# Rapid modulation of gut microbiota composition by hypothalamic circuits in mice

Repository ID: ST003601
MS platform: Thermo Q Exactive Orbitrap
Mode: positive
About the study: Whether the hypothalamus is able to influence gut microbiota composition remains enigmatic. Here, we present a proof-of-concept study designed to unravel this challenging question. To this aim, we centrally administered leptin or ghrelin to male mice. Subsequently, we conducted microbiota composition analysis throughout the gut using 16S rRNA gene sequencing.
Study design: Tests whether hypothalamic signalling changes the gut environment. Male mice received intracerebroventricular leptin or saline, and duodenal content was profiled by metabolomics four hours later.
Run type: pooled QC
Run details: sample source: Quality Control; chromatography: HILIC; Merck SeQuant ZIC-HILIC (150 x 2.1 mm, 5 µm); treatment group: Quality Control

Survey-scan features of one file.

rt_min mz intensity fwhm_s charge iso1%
2.25 288.155 5.5e4 23 - -
2.25 180.081 5.1e4 26 - -
2.25 862.555 4.7e4 13 - -
2.25 534.345 4.6e4 20 - -
2.25 326.305 3.5e4 20 - -
2.30 141.102 4.6e5 16 - -
2.30 332.181 3.3e5 20 - -
2.30 340.230 3.2e5 13 - -
2.30 320.127 2.8e5 10 - -
2.30 250.093 2.6e5 26 - -
2.30 361.196 2.1e5 13 - -
2.30 329.152 2.0e5 13 - -
2.30 226.118 1.4e5 33 - -
2.30 158.096 9.5e4 16 - -
2.30 114.070 5.1e4 16 - -
2.30 123.060 3.8e4 26 - -
2.30 182.092 3.4e4 52 - -
2.36 413.275 1.1e6 16 1 19
2.36 217.118 6.1e5 13 - -
2.36 496.312 4.8e5 13 1 24
2.36 175.148 2.0e5 10 - -
2.36 261.144 1.8e5 13 - -
2.36 277.085 1.4e5 23 - -
2.36 282.119 1.1e5 16 - -
2.36 145.097 7.5e4 23 - -
2.36 126.091 6.6e4 29 - -
2.36 394.197 6.3e4 23 - -
2.36 385.272 6.1e4 20 - -
2.36 314.170 4.0e4 16 - -
2.41 836.543 9.0e5 16 1 52
2.41 357.213 8.3e5 16 1 19
2.41 399.260 8.2e5 16 1 21
2.41 427.255 6.2e5 16 1 19
2.41 258.145 5.9e5 13 - -
2.41 248.114 4.6e5 13 - -
2.41 272.160 3.5e5 29 - -
2.41 445.265 2.3e5 13 - -
2.41 162.076 2.0e5 10 - -
2.41 544.313 1.9e5 26 - -
2.41 482.329 1.8e5 23 - -
2.41 392.191 1.6e5 13 - -
2.41 480.278 1.6e5 23 - -
2.41 650.389 1.4e5 26 1 40
2.41 812.543 1.3e5 13 - -
2.41 450.270 1.1e5 16 - -
2.41 583.291 9.8e4 16 - -
2.41 429.234 7.8e4 33 - -
2.41 176.092 7.3e4 20 - -
2.41 448.253 7.0e4 20 - -
2.41 417.233 4.9e4 75 - -
2.41 228.134 3.2e4 46 - -
2.46 359.192 6.2e5 13 - -
2.46 180.088 4.8e5 13 - -
2.46 161.092 2.3e5 16 - -
2.46 486.292 2.2e5 16 - -
2.46 405.168 1.8e5 13 - -
2.46 376.219 1.5e5 13 - -
2.46 388.153 1.2e5 13 - -
2.46 287.160 7.7e4 55 - -
2.46 96.057 6.2e4 269 - -
2.46 463.221 3.6e4 13 - -
2.46 90.094 3.2e4 33 - -
2.52 123.085 9.1e5 13 - -
2.52 256.129 4.4e5 16 - -
2.52 434.238 1.3e5 16 - -
2.52 362.138 1.1e5 16 - -
2.52 223.169 1.0e5 13 - -
2.52 144.175 3.1e4 29 - -
2.57 74.096 9.5e5 134 - -
2.57 529.294 8.6e5 13 1 27
2.57 484.313 4.1e5 13 - -
2.57 147.076 3.5e5 13 - -
2.57 540.338 1.7e5 20 1 27
2.57 185.092 1.7e5 16 - -
2.57 770.569 1.1e5 13 1 52
2.57 573.357 7.1e4 13 - -
2.57 152.082 7.1e4 118 - -
2.57 327.166 6.4e4 29 - -
2.57 114.070 5.5e4 16 - -
2.57 133.076 4.9e4 72 - -
2.57 385.208 4.8e4 13 - -
2.63 403.218 1.6e6 13 1 18
2.63 100.076 1.1e6 19 - -
2.63 189.087 6.4e5 13 - -
2.63 512.307 5.7e5 13 - -
2.63 371.228 5.2e5 26 1 21
2.63 788.543 4.6e5 16 1 43
2.63 276.101 4.1e5 20 - -
2.63 321.111 3.5e5 13 - -
2.63 524.344 3.1e5 10 - -
2.63 385.244 2.7e5 13 - -
2.63 769.481 2.6e5 13 - -
2.63 790.558 2.5e5 16 1 45
2.63 173.085 2.4e5 13 - -
2.63 146.027 2.3e5 52 - -
2.63 226.143 2.0e5 16 - -
2.63 442.265 1.9e5 26 - -
2.63 202.107 1.7e5 33 - -
2.63 431.249 1.6e5 16 - -
2.63 375.169 1.5e5 20 - -
